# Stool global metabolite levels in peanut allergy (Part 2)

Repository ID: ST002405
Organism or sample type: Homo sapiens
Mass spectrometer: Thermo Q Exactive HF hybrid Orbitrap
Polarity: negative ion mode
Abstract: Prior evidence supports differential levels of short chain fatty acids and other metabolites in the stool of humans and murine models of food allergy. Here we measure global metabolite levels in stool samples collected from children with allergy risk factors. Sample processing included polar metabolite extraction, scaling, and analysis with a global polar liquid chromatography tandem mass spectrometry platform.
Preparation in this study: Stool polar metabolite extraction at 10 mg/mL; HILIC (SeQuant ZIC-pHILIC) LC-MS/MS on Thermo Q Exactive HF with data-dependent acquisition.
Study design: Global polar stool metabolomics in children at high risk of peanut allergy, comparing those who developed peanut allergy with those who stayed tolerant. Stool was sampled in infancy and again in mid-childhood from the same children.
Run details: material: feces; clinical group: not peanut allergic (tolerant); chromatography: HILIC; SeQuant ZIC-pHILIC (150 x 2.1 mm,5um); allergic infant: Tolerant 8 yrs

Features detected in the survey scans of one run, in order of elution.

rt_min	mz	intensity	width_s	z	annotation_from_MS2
2.87	291.1604	3.5e5	14	-
2.87	411.1846	3.4e5	14	-
2.87	357.2071	3.3e5	15	-
2.87	248.1249	3.2e5	12	-
2.87	509.2884	3.2e5	15	-
2.87	399.2208	3.1e5	14	-
2.87	302.6165	3.0e5	10	-
2.90	227.2014	1.1e8	15	1
2.90	299.2591	7.0e7	15	1
2.90	255.1583	2.9e6	12	1
2.90	295.2278	1.6e6	15	1
2.90	271.2279	1.5e6	19	1
2.90	298.2749	9.8e5	16	-
2.90	300.3473	8.9e5	12	-
2.90	393.2285	7.2e5	16	-
2.90	267.2330	5.4e5	16	-
2.90	391.0860	3.0e5	10	-
2.93	257.1757	5.7e6	14	1
2.93	199.1199	2.9e6	10	1
2.93	321.2433	2.1e6	14	1
2.93	199.2223	2.0e6	6	1
2.93	267.1512	1.3e6	17	2
2.93	213.1857	1.3e6	14	1
2.93	269.2121	1.2e6	14	-
2.93	354.1016	7.7e5	14	-
2.93	259.5802	6.5e5	14	-
2.93	227.2651	6.1e5	8	-
2.93	247.1357	6.1e5	14	2
2.93	266.5881	5.4e5	10	2
2.93	373.2019	5.0e5	14	-
2.93	455.4101	4.4e5	12	-
2.93	194.0946	4.2e5	19	-
2.93	407.0796	4.0e5	8	-
2.93	199.8388	3.8e5	12	-
2.93	254.2681	3.7e5	17	-
2.93	316.1355	3.1e5	12	-
2.93	499.3092	2.9e5	15	-
2.97	199.1699	3.4e8	14	1
2.97	299.2016	2.3e6	14	1
2.97	337.2382	1.3e6	14	1
2.97	391.2123	8.9e5	12	-
2.97	389.1968	8.2e5	14	1
2.97	280.6223	8.1e5	16	2
2.97	515.3042	6.8e5	14	-
2.97	395.2437	5.9e5	10	-
2.97	112.9846	5.7e5	12	-
2.97	377.0695	4.8e5	14	-
2.97	293.1756	4.2e5	12	2
2.97	413.2002	4.1e5	14	-
2.97	198.5046	4.0e5	12	-
2.97	245.1754	3.7e5	12	-
2.97	299.1640	3.7e5	14	-
2.97	399.3476	3.3e5	10	-
2.97	315.1270	3.2e5	16	-
2.97	427.1790	3.2e5	17	-
2.97	361.2017	3.2e5	16	-
2.97	241.1809	3.1e5	14	-
2.97	239.1198	3.0e5	12	-
2.97	243.1963	2.9e5	13	-
3.00	199.1185	3.1e6	12	1
3.00	199.2199	2.6e6	12	1
3.00	313.2383	1.9e6	15	1
3.00	315.2539	1.7e6	15	1
3.00	524.2992	5.5e5	17	1
3.00	185.1543	4.6e5	13	-
3.00	393.1018	3.8e5	17	-
3.00	265.1077	3.4e5	8	-
3.00	240.1276	3.1e5	17	-
3.00	385.1656	2.9e5	11	-
3.00	239.1650	2.9e5	20	-
3.03	345.1013	6.6e6	11	1
3.03	373.2747	4.9e6	17	1
3.03	266.6063	6.8e5	15	-
3.03	171.1784	6.2e5	13	-
3.03	171.0973	5.3e5	10	-
3.03	311.2228	4.9e5	15	-
3.03	455.2466	4.4e5	13	1
3.03	193.0899	4.1e5	12	-
3.03	429.1952	3.1e5	13	-
3.03	415.2154	3.0e5	15	-
3.06	171.1384	5.9e7	11	1
3.06	199.1204	1.2e6	7	-
3.06	206.0778	4.3e5	13	-
3.06	213.0856	3.5e5	9	-
3.09	227.1198	8.2e6	15	2
3.09	387.2542	5.4e6	14	1
3.09	226.1118	1.2e6	14	2
3.09	409.0961	5.5e5	16	1
3.09	356.2552	4.0e5	16	-
3.09	311.1286	3.0e5	13	-
3.12	157.1228	1.2e6	14	-
3.12	297.1132	9.6e5	16	1
3.12	255.1332	6.2e5	18	2
3.12	409.2230	5.9e5	16	1
3.12	498.2892	3.9e5	16	1
3.15	205.0700	3.9e5	14	2
3.18	375.2907	1.3e7	18	1
3.18	257.0819	5.0e5	11	-
3.21	143.1069	7.2e7	12	1
3.21	389.2702	2.1e7	14	1
3.21	245.9359	1.7e6	12	-
3.21	284.1539	1.1e6	16	2
3.21	213.1039	8.9e5	14	2
3.21	353.2332	8.4e5	16	1
3.21	342.2399	7.6e5	14	1
3.21	305.1183	6.6e5	15	1
3.21	187.0883	5.3e5	15	2
3.21	155.1071	5.1e5	12	-
3.21	275.1487	4.3e5	23	2
3.21	313.1446	4.0e5	12	1
3.24	329.2334	1.7e6	14	1
3.24	452.2782	9.8e5	19	1	LPE 16:0, C21H44NO7P [M-H]-
3.26	252.5727	3.5e6	12	1
3.26	438.2625	8.6e5	14	1
3.26	253.0744	5.1e5	14	-
3.30	211.1450	5.7e5	12	1
3.30	143.1382	4.5e5	7	1
3.30	403.2701	4.4e5	14	1
3.30	288.6196	4.3e5	14	2
3.32	234.1096	2.7e6	12	2
3.32	248.0928	9.3e5	11	1
3.32	244.0649	9.1e5	11	1
3.32	240.0748	4.5e5	14	2
3.32	445.1901	3.6e5	16	-
3.32	299.1287	3.6e5	16	1
3.32	274.1450	3.2e5	14	-
3.32	301.1556	2.9e5	12	-
3.35	245.5648	2.9e6	12	1
3.35	277.1559	2.7e6	13	1
3.35	297.1715	2.6e6	13	2
3.35	224.0616	8.0e5	13	2
3.35	167.1073	6.6e5	12	1
3.35	381.1015	4.7e5	13	1
3.35	449.3273	4.4e5	19	1
3.35	595.3501	3.9e5	14	1
3.35	262.0180	3.1e5	11	-
3.38	391.2859	3.7e7	16	1
3.38	296.1637	9.5e6	14	2
3.38	593.3345	2.3e6	14	1
3.38	328.2242	5.6e5	12	-
3.38	379.2129	4.5e5	12	1
3.38	238.1084	3.6e5	12	-
3.41	295.1559	7.1e6	11	2
3.41	317.2123	2.3e6	12	1
3.41	129.0913	1.1e6	9	-
3.41	305.1869	7.9e5	11	1
3.41	301.1447	5.2e5	11	-
3.41	231.0513	3.8e5	12	-
3.41	229.1445	3.7e5	11	-
3.41	329.1393	3.4e5	14	-
3.41	255.1237	3.2e5	12	-
3.41	214.1083	3.1e5	11	2
3.41	142.0994	2.9e5	9	-
3.44	199.0760	1.5e7	15	1
3.44	243.1714	1.3e7	9	1
3.44	199.0708	4.9e6	9	2
3.44	591.3190	2.2e6	9	1	C33H43N4O6-
3.44	287.0233	1.3e6	11	1
3.44	399.1481	9.5e5	7	1
3.44	164.9777	7.3e5	9	-
3.44	341.1176	4.8e5	11	-
3.44	272.0930	4.5e5	7	-
3.44	195.0773	4.3e5	9	-
3.48	235.1174	2.1e7	11	2
3.48	263.1401	1.5e6	9	1
3.48	471.2418	7.0e5	11	1
3.48	107.0493	6.5e5	11	-
3.48	303.1714	6.5e5	9	-
3.48	218.0853	5.7e5	8	-
3.48	143.0764	5.6e5	18	-
3.48	316.6323	5.5e5	8	2
3.48	294.1480	5.3e5	13	2
3.48	169.1229	5.1e5	11	-
3.48	236.1151	5.1e5	11	2
3.48	589.3028	3.2e5	11	1
3.50	192.0623	4.5e6	7	2
3.50	207.0660	2.8e6	7	1
3.50	68.9945	1.1e6	5	-
3.50	314.2086	8.2e5	9	1
3.50	385.1324	3.6e5	9	-
3.50	344.2189	3.6e5	11	-
3.50	316.1662	3.3e5	11	-
3.54	182.0453	1.3e7	9	1
3.54	319.1662	2.5e6	7	1
3.54	129.0549	1.8e6	7	-
3.54	112.9627	1.7e6	7	-
3.54	317.1505	1.7e6	9	1
3.54	198.0805	1.3e6	9	2
3.54	405.2239	1.2e6	9	-
3.54	261.1279	7.0e5	9	-
3.54	136.0683	6.2e5	8	-
3.54	343.2121	4.6e5	11	-
3.54	273.1707	4.3e5	11	-
3.54	304.1610	4.3e5	9	2
3.54	133.0575	4.2e5	6	-
3.54	405.2645	3.8e5	11	1
3.54	203.1282	3.7e5	12	-
3.54	241.1441	3.2e5	9	-
3.54	364.1875	3.1e5	11	-
3.54	334.1771	3.0e5	11	-
3.54	303.1532	2.9e5	7	-
3.54	186.1131	2.9e5	13	-
3.57	112.9846	1.5e8	9	1
3.57	227.1288	4.6e7	9	1
3.57	115.0753	2.3e7	8	1
3.57	229.1556	1.3e7	9	1
3.57	232.0590	4.3e6	11	1
3.57	149.0601	3.3e6	8	-
3.57	174.9855	2.6e6	8	-
3.57	407.2803	1.2e6	9	1
3.57	330.2032	1.2e6	9	1
3.57	300.1928	1.2e6	9	1
3.57	263.1303	1.0e6	8	2
3.57	172.0974	9.2e5	17	1
3.57	232.5605	5.6e5	11	2
3.57	185.0541	5.2e5	8	-
3.57	225.1129	5.2e5	11	-
3.57	208.0640	5.0e5	8	-
3.57	423.1772	4.8e5	8	1
3.57	211.0975	4.7e5	9	-
3.57	357.2140	4.3e5	15	-
3.57	345.2281	4.2e5	11	1
3.57	327.1019	3.9e5	8	-
3.57	243.1147	3.8e5	8	2
3.57	164.1124	3.5e5	8	-
3.57	423.2020	2.9e5	9	-
3.60	113.0065	1.5e6	11	-
3.60	112.9634	1.2e6	7	-
3.60	323.1610	5.5e5	18	1
3.60	202.1281	4.9e5	9	2
3.66	116.0495	3.8e6	10	1
3.66	93.0335	3.5e6	13	-
3.66	146.0240	2.3e6	12	-
3.66	425.0911	5.8e5	22	1
3.68	127.0755	2.8e6	25	1
3.68	293.1506	3.6e5	60	-
3.71	172.9908	4.9e6	13	1
3.74	134.0062	1.2e6	17	1
3.74	100.9848	3.0e5	28	-
3.79	101.0779	8.1e5	5	-
3.79	151.0394	3.6e5	36	1
3.79	84.0079	3.3e5	22	-
3.81	121.0285	2.8e6	12	1
3.85	150.0010	4.9e6	12	1
3.87	101.0411	1.5e6	8	-
3.90	161.9859	2.7e6	12	1
3.90	236.0560	3.4e5	51	-
3.92	101.0782	1.8e6	7	-
3.94	165.9783	4.1e6	13	1
3.96	101.0411	1.9e6	10	1
3.98	91.0210	3.2e6	42	-
4.00	101.0782	2.0e6	8	-
4.09	101.0412	2.8e6	19	1
4.13	101.0418	2.0e6	5	1
4.13	109.0285	3.9e5	6	-
4.15	188.9858	1.1e6	11	1
4.17	112.9845	3.2e6	5	-
4.17	101.0778	2.2e6	13	-
4.24	101.0597	2.0e8	47	1
4.24	113.0347	1.0e6	14	-
4.24	188.0017	4.1e5	16	-
4.24	190.0537	3.3e5	48	-
4.26	135.0441	9.1e6	37	-
4.30	91.0542	6.5e6	38	-
4.30	180.0151	5.2e5	27	-
4.30	194.0486	3.4e5	32	-
4.36	101.0413	2.2e6	8	-
4.39	215.1396	8.4e5	57	-
4.39	112.9847	4.3e5	36	-
4.41	101.0423	6.9e5	6	-
4.41	92.0576	3.1e5	34	-
4.43	136.0477	4.0e5	35	-
4.45	101.0419	1.6e6	6	-
4.45	116.0707	1.5e6	19	1
4.45	198.0771	4.9e5	44	-
4.51	101.0410	2.1e6	11	-
4.51	101.0781	1.9e6	9	-
4.51	188.0348	5.6e5	38	-
4.59	121.0286	1.7e6	31	1
4.70	241.0827	3.3e5	27	-
4.74	125.0348	1.4e6	23	1
4.76	100.9848	3.4e5	40	-
4.79	101.0785	4.8e5	12	-
4.79	101.0418	4.0e5	4	-
4.81	106.0401	2.9e5	5	-
4.83	152.9856	1.4e6	13	1
4.83	188.0712	5.8e5	23	1
4.85	285.1706	1.2e6	54	-
4.85	158.0816	8.4e5	37	-
4.85	176.0380	3.8e5	33	-
4.85	117.0548	3.2e5	29	-
4.87	152.0822	1.8e6	17	-
4.87	87.0587	1.0e6	5	-
4.87	87.0290	6.3e5	9	-
4.89	119.0162	1.8e6	25	1
4.98	216.0333	1.5e7	21	1
4.98	179.0377	9.4e5	24	1
5.01	87.0293	3.2e6	7	-
5.01	151.0506	5.5e5	19	-
5.01	112.9846	3.3e5	5	-
5.08	201.1239	1.7e6	47	1
5.08	220.0722	5.0e5	23	-
5.09	87.0733	3.1e5	11	-
5.12	87.0292	5.1e6	5	-
5.12	87.0587	4.5e6	11	-
5.16	121.0647	3.0e5	13	-
5.21	87.0588	6.4e6	10	1
5.21	302.1719	4.1e5	37	-
5.23	89.0482	1.6e6	24	-
5.23	186.0223	3.6e5	31	-
5.25	114.0550	2.2e6	15	1
5.25	180.0328	3.2e5	24	-
5.27	165.0938	4.5e5	16	-
5.27	88.0620	3.3e5	24	-
5.27	222.0878	3.2e5	20	-
5.29	87.0440	4.5e8	28	1
5.29	243.1145	4.7e5	56	-
5.29	196.0608	3.4e5	28	-
5.29	253.1079	3.3e5	17	-
5.31	165.0161	4.8e5	7	-
5.31	112.9846	3.2e5	19	-
5.33	165.0923	4.3e5	9	-
5.33	119.0494	3.1e5	16	-
5.35	87.0297	5.2e6	6	1
5.39	165.0549	4.8e7	25	1
5.39	87.0293	5.6e6	6	1
5.39	231.1347	2.1e6	35	1
5.39	184.0609	1.8e6	29	-
5.39	224.0559	4.6e5	22	-
5.39	121.0650	4.4e5	14	-
5.39	177.0221	3.1e5	23	-
5.45	87.0296	2.9e6	6	-
5.45	121.0650	3.8e5	7	-
5.45	165.0173	3.4e5	9	-
5.54	122.0237	5.1e6	19	-
5.54	87.0292	1.5e6	10	-
5.54	238.0718	3.9e5	20	1
5.56	209.0813	3.9e5	25	-
5.61	87.0297	5.8e5	4	-
5.64	190.0504	1.4e6	21	-
5.64	197.0675	4.2e5	27	-
5.64	225.0877	3.0e5	32	-
5.66	166.0173	1.9e6	17	1
5.72	165.0414	1.5e6	32	-
5.72	181.9946	2.9e5	17	-
5.74	195.0519	6.8e6	28	-	1,7-dimethyluric acid, C7H8N4O3 [M-H]-
5.74	100.9846	4.3e5	49	-
5.74	391.1118	4.1e5	20	-
5.74	112.9847	3.5e5	45	-
5.74	285.0551	3.1e5	24	1
5.81	159.0293	6.9e5	19	1
5.81	171.0386	6.8e5	20	-
5.81	164.9859	4.2e5	14	-
5.83	111.0190	5.7e6	17	1
5.83	158.0452	2.0e6	21	-
5.83	236.0562	6.5e5	19	1
5.83	196.0553	3.0e5	27	-
5.87	153.0185	3.4e6	16	1
5.87	103.0391	6.3e5	18	-
5.91	208.0754	4.5e5	23	-
5.97	186.0767	5.1e5	24	-
5.97	229.1442	3.6e5	33	1
5.99	214.0177	1.3e7	20	1
5.99	217.1191	2.1e6	50	1
5.99	184.0611	6.2e5	23	-
6.01	114.0676	7.5e5	31	-
6.03	156.0660	3.5e5	29	1
6.10	179.0378	4.3e5	24	1
6.12	73.0170	6.6e5	5	-
6.12	142.0615	5.3e5	8	-
6.15	177.0222	9.4e5	20	1
6.15	73.0395	7.5e5	8	-
6.15	125.0348	3.4e5	9	-
6.17	185.0674	7.1e6	18	1
6.22	73.0170	1.5e6	6	-
6.24	73.0395	1.9e6	7	-
6.27	161.0449	7.7e5	28	1
6.29	160.0067	6.4e5	21	-
6.29	372.2138	3.0e5	25	-
6.36	73.0283	1.8e8	20	1
6.36	74.0316	7.0e6	20	1
6.36	294.0441	1.9e6	14	1
6.36	144.0294	3.3e5	16	-
6.39	218.1031	9.5e6	23	1
6.39	73.0170	2.9e6	9	1
6.39	73.0396	2.9e6	4	1
6.39	222.9913	9.3e5	15	1
6.39	174.0553	3.5e5	17	-
6.41	251.0921	3.5e5	14	-
6.43	188.0559	3.4e6	17	1
6.43	73.0398	2.4e6	15	1
6.43	73.0174	2.0e6	6	1
6.43	157.0863	1.8e6	18	1
6.46	73.0399	1.9e6	13	1
6.46	258.1458	8.6e5	30	-
6.46	244.1300	6.1e5	22	1
6.48	73.0172	1.9e6	7	-
6.48	228.0333	1.6e6	14	1
6.48	174.0766	5.8e5	17	1
6.48	283.1186	4.4e5	18	1
